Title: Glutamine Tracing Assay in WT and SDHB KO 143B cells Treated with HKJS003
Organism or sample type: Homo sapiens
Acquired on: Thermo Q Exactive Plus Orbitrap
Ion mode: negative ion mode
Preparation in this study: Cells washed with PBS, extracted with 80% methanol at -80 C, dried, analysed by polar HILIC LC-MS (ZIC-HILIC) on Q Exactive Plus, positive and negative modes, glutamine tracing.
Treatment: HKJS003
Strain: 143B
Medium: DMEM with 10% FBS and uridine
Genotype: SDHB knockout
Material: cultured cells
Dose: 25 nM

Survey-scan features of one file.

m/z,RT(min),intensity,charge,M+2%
129.038,10.09,6.1e4,-,-
133.065,10.09,5.9e4,-,-
103.998,10.09,5.5e4,-,-
362.051,10.12,5.2e4,-,-
206.163,10.12,5.1e4,-,-
137.986,10.12,5.1e4,-,-
129.031,10.12,4.9e4,-,-
426.012,10.12,4.9e4,-,-
319.044,10.14,1.9e5,-,-
210.078,10.17,3.2e5,-,-
213.089,10.17,2.9e5,-,-
225.089,10.17,2.8e5,-,-
108.038,10.17,2.6e5,-,-
228.089,10.17,2.3e5,-,-
183.067,10.17,2.3e5,-,-
196.062,10.17,2.2e5,-,-
188.057,10.17,2.2e5,-,-
147.030,10.17,2.2e5,-,-
120.019,10.17,2.1e5,-,-
135.030,10.17,2.1e5,-,-
212.094,10.17,2.0e5,-,-
156.056,10.17,2.0e5,-,-
178.062,10.17,1.9e5,-,-
200.057,10.17,1.9e5,-,-
200.094,10.17,1.9e5,-,-
191.057,10.17,1.8e5,-,-
159.030,10.17,1.8e5,-,-
158.035,10.17,1.8e5,-,-
174.078,10.17,1.7e5,-,-
146.054,10.17,1.7e5,-,-
226.073,10.17,1.6e5,-,-
155.035,10.17,1.6e5,-,-
255.100,10.17,1.6e5,-,-
89.013,10.17,1.6e5,-,-
132.019,10.17,1.6e5,-,-
193.073,10.17,1.5e5,-,-
199.062,10.17,1.5e5,-,-
191.093,10.17,1.5e5,-,-
158.072,10.17,1.5e5,-,-
165.077,10.17,1.5e5,-,-
135.067,10.17,1.4e5,-,-
169.051,10.17,1.4e5,-,-
215.093,10.17,1.3e5,-,-
203.057,10.17,1.3e5,-,-
185.046,10.17,1.3e5,-,-
170.046,10.17,1.3e5,-,-
182.047,10.17,1.3e5,-,-
142.040,10.17,1.3e5,-,-
223.074,10.17,1.2e5,-,-
199.073,10.17,1.2e5,-,-
143.035,10.17,1.2e5,-,-
176.082,10.17,1.2e5,-,-
172.051,10.17,1.2e5,-,-
240.089,10.17,1.1e5,-,-
177.041,10.17,1.1e5,-,-
244.084,10.17,1.0e5,-,-
224.094,10.17,1.0e5,-,-
158.054,10.17,1.0e5,-,-
115.029,10.17,1.0e5,-,-
180.077,10.17,9.7e4,-,-
190.062,10.17,9.6e4,-,-
252.100,10.17,9.2e4,-,-
148.062,10.17,9.1e4,-,-
108.032,10.17,8.9e4,-,-
149.035,10.17,8.6e4,-,-
217.073,10.17,8.4e4,-,-
122.071,10.17,8.4e4,-,-
149.054,10.17,8.1e4,-,-
219.088,10.17,8.1e4,-,-
269.116,10.17,8.0e4,-,-
160.070,10.17,8.0e4,-,-
164.065,10.17,7.9e4,-,-
197.083,10.17,7.8e4,-,-
141.030,10.17,7.7e4,-,-
187.097,10.17,7.6e4,-,-
172.070,10.17,7.4e4,-,-
126.019,10.17,7.2e4,-,-
259.095,10.17,6.8e4,-,-
155.045,10.17,6.7e4,-,-
79.029,10.17,6.7e4,-,-
227.069,10.17,6.6e4,-,-
222.078,10.17,6.3e4,-,-
213.149,10.17,6.0e4,-,-
273.111,10.17,5.8e4,-,-
258.100,10.17,5.4e4,-,-
238.074,10.17,5.4e4,-,-
229.073,10.17,5.3e4,-,-
238.085,10.17,5.3e4,-,-
234.100,10.17,5.3e4,-,-
281.116,10.17,5.3e4,-,-
192.077,10.17,5.0e4,-,-
200.173,10.17,5.0e4,-,-
226.085,10.17,5.0e4,-,-
242.069,10.17,4.9e4,-,-
226.110,10.17,4.9e4,-,-
294.111,10.17,4.9e4,-,-
278.116,10.17,4.7e4,-,-
241.012,10.17,1.4e5,-,-
585.215,10.17,5.7e4,-,-
84.019,10.19,9.6e4,-,-
571.199,10.19,7.4e4,1,-
199.001,10.22,1.0e5,-,-
476.959,10.22,1.2e5,-,-
541.035,10.22,5.2e4,-,-
425.081,10.24,2.8e5,-,-
94.003,10.24,2.3e5,-,-
378.982,10.24,2.2e5,1,-
615.260,10.24,1.7e5,1,-
416.967,10.24,1.5e5,-,-
110.043,10.24,1.5e5,-,-
349.055,10.24,1.4e5,1,-
104.024,10.24,1.3e5,-,-
176.057,10.24,1.1e5,-,-
137.046,10.24,1.1e5,-,-
337.000,10.24,9.3e4,-,-
117.045,10.24,8.7e4,-,-
94.040,10.24,7.9e4,-,-
220.084,10.24,7.3e4,-,-
150.001,10.24,6.2e4,-,-
630.279,10.24,5.7e4,1,-
167.057,10.24,5.7e4,-,-
358.003,10.24,5.5e4,-,-
199.098,10.24,5.2e4,-,-
285.073,10.24,3.8e5,1,-
430.098,10.24,2.2e5,-,-
445.016,10.24,1.1e5,1,-
498.942,10.24,5.4e4,-,-
563.114,10.26,1.7e5,1,-
431.095,10.26,1.6e5,1,-
308.101,10.26,1.4e5,-,-
275.872,10.26,1.0e5,-,-
643.292,10.26,7.8e4,1,-
153.030,10.26,6.8e4,-,-
140.071,10.26,5.8e4,-,-
403.009,10.27,2.9e5,1,-
401.061,10.27,2.9e5,-,-
629.276,10.27,1.5e5,-,-
117.019,10.29,1.4e5,-,-
309.098,10.29,1.0e5,-,-
489.077,10.29,7.5e4,-,-
133.065,10.29,7.1e4,-,-
601.245,10.29,6.7e4,-,-
218.068,10.29,6.1e4,-,-
133.045,10.29,5.7e4,-,-
426.079,10.29,5.7e4,-,-
275.089,10.31,6.3e4,-,-
497.163,10.31,5.3e4,1,-
282.100,10.31,5.0e4,-,-
284.911,10.32,3.7e5,1,-
226.942,10.32,6.4e4,-,-
155.107,10.34,8.2e4,-,-
287.117,10.34,1.1e5,-,-
286.119,10.36,2.0e5,-,-
281.103,10.36,7.5e4,-,-
182.058,10.36,5.5e4,-,-
155.070,10.36,5.2e4,-,-
352.850,10.37,9.2e4,-,-
98.966,10.39,7.7e4,-,-
206.163,10.39,5.2e4,-,-
196.910,10.39,4.9e4,-,-
117.068,10.41,7.4e4,-,-
84.019,10.41,6.2e4,-,-
180.989,10.41,5.9e4,-,-
162.893,10.41,5.4e4,-,-
99.044,10.41,5.1e4,-,-
151.039,10.41,5.1e4,-,-
103.998,10.41,5.0e4,-,-
169.086,10.41,4.9e4,-,-
252.924,10.41,1.0e5,-,-
271.058,10.43,1.8e5,1,-
336.888,10.43,9.2e4,-,-
238.910,10.43,7.8e4,-,-
130.050,10.43,4.8e4,-,-
158.943,10.46,1.3e5,-,-
234.914,10.46,8.7e4,-,-
133.045,10.46,5.9e4,-,-
96.044,10.46,5.4e4,-,-
200.173,10.46,5.0e4,-,-
90.970,10.46,4.9e4,-,-
312.891,10.46,4.7e4,-,-
388.994,10.46,7.3e4,-,-
168.980,10.48,2.9e5,-,-
216.853,10.48,1.9e5,-,-
146.045,10.48,1.2e5,-,-
220.900,10.48,6.9e4,-,-
217.854,10.48,6.5e4,-,-
136.949,10.51,7.3e4,-,-
276.895,10.51,5.9e4,-,-
87.019,10.51,5.1e4,-,-
118.950,10.53,1.4e5,-,-
196.928,10.53,6.7e4,-,-
649.132,10.54,5.6e4,1,-
648.135,10.54,5.1e4,-,-
136.961,10.56,1.0e5,-,-
338.067,10.56,9.0e4,-,-
234.872,10.56,7.2e4,-,-
260.893,10.56,6.8e4,-,-
196.885,10.56,4.7e4,-,-
192.911,10.58,1.7e5,-,-
196.903,10.58,1.3e5,-,-
